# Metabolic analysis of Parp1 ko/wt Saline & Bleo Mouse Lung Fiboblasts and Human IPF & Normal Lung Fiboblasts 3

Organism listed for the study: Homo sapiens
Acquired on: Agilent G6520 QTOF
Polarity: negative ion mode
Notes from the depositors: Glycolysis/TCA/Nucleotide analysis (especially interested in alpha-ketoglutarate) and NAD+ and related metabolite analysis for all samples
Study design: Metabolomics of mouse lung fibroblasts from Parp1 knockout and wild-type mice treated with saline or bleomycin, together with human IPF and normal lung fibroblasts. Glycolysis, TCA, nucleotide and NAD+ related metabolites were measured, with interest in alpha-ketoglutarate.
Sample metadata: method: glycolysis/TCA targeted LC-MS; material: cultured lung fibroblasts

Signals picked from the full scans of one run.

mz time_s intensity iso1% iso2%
209.067 1744 7.3e2 - -
121.034 1745 1.1e3 - -
737.493 1745 8.1e2 - -
423.086 1745 7.6e2 - -
171.138 1746 1.3e3 - -
735.478 1747 8.8e2 - -
736.985 1748 7.3e2 - -
686.611 1748 7.1e2 - -
171.133 1749 1.5e3 - -
846.649 1751 7.1e2 - -
724.482 1752 1.6e3 - -
325.016 1752 9.7e2 - -
263.053 1753 1.0e3 - -
135.893 1756 1.1e3 - -
174.989 1756 9.1e2 - -
285.099 1758 2.4e3 - -
263.051 1758 1.1e3 - -
723.491 1759 1.6e3 - -
128.033 1759 8.6e2 - -
423.090 1760 7.9e2 - -
269.246 1761 1.0e3 - -
177.042 1761 7.9e2 - -
299.002 1761 7.5e2 - -
208.069 1762 1.4e3 - -
279.231 1762 7.1e2 - -
748.493 1762 7.1e2 - -
312.171 1764 1.5e3 - -
711.475 1764 9.1e2 - -
1034.989 1765 1.0e3 - -
151.054 1766 9.1e2 - -
193.053 1767 1.8e3 - -
171.102 1767 9.2e2 - -
209.069 1767 7.8e2 - -
305.021 1768 1.1e3 - -
253.217 1769 1.3e3 - -
710.468 1770 9.6e2 - -
325.184 1771 7.8e2 - -
183.005 1771 7.8e2 - -
284.267 1772 1.3e3 - -
274.052 1772 1.1e3 - -
235.176 1773 1.1e3 - -
112.986 1774 8.3e2 - -
796.021 1774 7.8e2 - -
682.588 1775 2.0e3 - -
150.933 1776 7.7e2 - -
208.071 1777 1.4e3 - -
699.488 1777 8.7e2 - -
232.923 1778 1.6e3 - -
269.248 1778 8.9e2 - -
656.572 1778 8.1e2 - -
423.091 1781 7.8e2 - -
199.170 1782 7.7e2 - -
150.935 1782 7.3e2 - -
339.030 1785 7.7e2 - -
193.052 1786 1.9e3 - -
116.968 1786 1.0e3 - -
345.087 1786 8.0e2 - -
691.974 1787 1.8e3 - -
715.972 1787 1.1e3 - -
693.971 1787 9.5e2 - -
725.993 1789 8.7e2 - -
325.014 1789 8.3e2 - -
683.591 1791 9.3e2 - -
284.267 1792 1.4e3 - -
284.265 1793 1.3e3 - -
897.016 1793 8.3e2 - -
227.201 1794 1.8e3 - -
173.957 1794 7.4e2 - -
305.019 1796 9.0e2 - -
279.233 1796 7.9e2 - -
711.480 1796 7.8e2 - -
151.052 1796 7.7e2 - -
68.996 1797 7.5e2 - -
736.488 1797 7.5e2 - -
176.990 1798 7.9e2 - -
128.035 1799 1.1e3 - -
286.912 1801 9.5e2 - -
1046.003 1801 8.5e2 - -
232.923 1802 1.3e3 - -
729.000 1802 1.1e3 - -
325.182 1802 9.6e2 - -
656.570 1802 8.1e2 - -
274.051 1803 1.2e3 - -
269.245 1803 8.0e2 - -
199.167 1805 7.6e2 - -
173.004 1806 1.0e3 - -
177.039 1806 7.9e2 - -
208.071 1807 1.5e3 - -
807.988 1808 2.1e3 - -
253.215 1808 1.6e3 - -
263.052 1808 1.2e3 - -
121.032 1808 1.1e3 - -
725.498 1808 1.0e3 - -
683.596 1808 9.2e2 - -
684.602 1809 3.0e3 - -
143.106 1809 1.2e3 - -
1008.003 1809 1.1e3 - -
258.920 1809 8.4e2 - -
129.090 1810 1.0e3 - -
174.955 1812 7.6e2 - -
253.216 1813 1.4e3 - -
417.072 1816 7.2e2 - -
171.137 1817 1.8e3 - -
685.605 1817 1.6e3 - -
725.507 1818 1.2e3 61 -
171.101 1818 1.1e3 - -
780.034 1819 1.0e3 - -
265.145 1820 8.4e2 - -
116.927 1821 9.7e2 - -
232.924 1822 1.4e3 - -
286.909 1822 7.1e2 - -
312.172 1825 9.5e2 - -
603.962 1825 7.6e2 - -
959.979 1826 2.8e3 - -
935.961 1826 8.8e2 - -
156.990 1826 8.2e2 - -
223.022 1826 8.0e2 - -
673.473 1826 7.7e2 - -
305.020 1827 1.1e3 - -
199.169 1827 7.4e2 - -
274.052 1828 1.1e3 - -
724.487 1829 1.6e3 - -
312.170 1829 9.3e2 - -
174.988 1829 8.5e2 - -
271.155 1829 7.8e2 - -
176.044 1831 1.8e3 - -
263.050 1831 1.2e3 - -
710.967 1831 8.2e2 - -
293.178 1832 1.0e3 - -
173.956 1832 7.1e2 - -
121.033 1833 1.1e3 - -
235.179 1834 1.3e3 - -
796.019 1834 7.4e2 - -
151.055 1835 7.5e2 - -
195.031 1835 7.3e2 - -
755.983 1836 1.7e3 - -
1008.003 1836 1.1e3 - -
298.998 1836 8.2e2 - -
281.248 1837 1.6e3 - -
271.088 1837 7.5e2 - -
711.970 1838 7.6e2 - -
263.051 1839 1.2e3 - -
265.147 1839 8.4e2 - -
250.038 1839 7.3e2 - -
325.019 1839 7.1e2 - -
723.977 1844 1.1e3 - -
177.035 1844 7.3e2 - -
225.078 1844 7.3e2 - -
785.978 1845 1.0e3 - -
711.474 1845 8.6e2 - -
174.990 1846 1.1e3 - -
347.007 1846 8.8e2 - -
709.942 1846 8.7e2 - -
345.086 1846 8.1e2 - -
935.966 1846 7.7e2 - -
686.605 1847 1.5e3 41 -
173.005 1847 1.0e3 - -
176.987 1848 1.3e3 - -
305.019 1848 8.1e2 - -
242.218 1848 7.5e2 - -
736.482 1848 7.4e2 - -
152.934 1849 9.0e2 - -
150.935 1849 8.0e2 - -
176.989 1850 9.2e2 - -
417.071 1850 7.6e2 - -
208.071 1852 1.3e3 - -
724.985 1853 1.2e3 - -
271.084 1854 8.2e2 - -
128.034 1855 1.3e3 - -
150.936 1855 9.1e2 - -
116.929 1857 8.6e2 - -
262.058 1857 7.3e2 - -
136.930 1859 7.8e2 - -
423.091 1859 7.6e2 - -
263.053 1860 1.0e3 - -
603.959 1860 8.8e2 - -
265.148 1860 7.8e2 - -
325.016 1861 7.9e2 - -
305.022 1862 7.4e2 - -
884.006 1862 7.3e2 - -
723.983 1863 9.5e2 - -
176.989 1863 9.5e2 - -
1007.998 1866 1.1e3 - -
183.005 1866 8.3e2 - -
347.012 1867 7.7e2 - -
274.050 1868 1.2e3 - -
235.180 1870 1.1e3 - -
305.019 1870 9.5e2 - -
248.042 1871 1.7e3 - -
130.088 1871 7.8e2 - -
978.976 1872 9.4e2 - -
339.030 1875 7.4e2 - -
780.026 1879 1.1e3 - -
723.977 1879 1.1e3 - -
176.987 1879 1.0e3 - -
603.955 1879 7.8e2 - -
647.465 1881 8.0e2 - -
1005.970 1884 1.7e3 - -
281.247 1884 1.5e3 - -
263.052 1884 1.4e3 - -
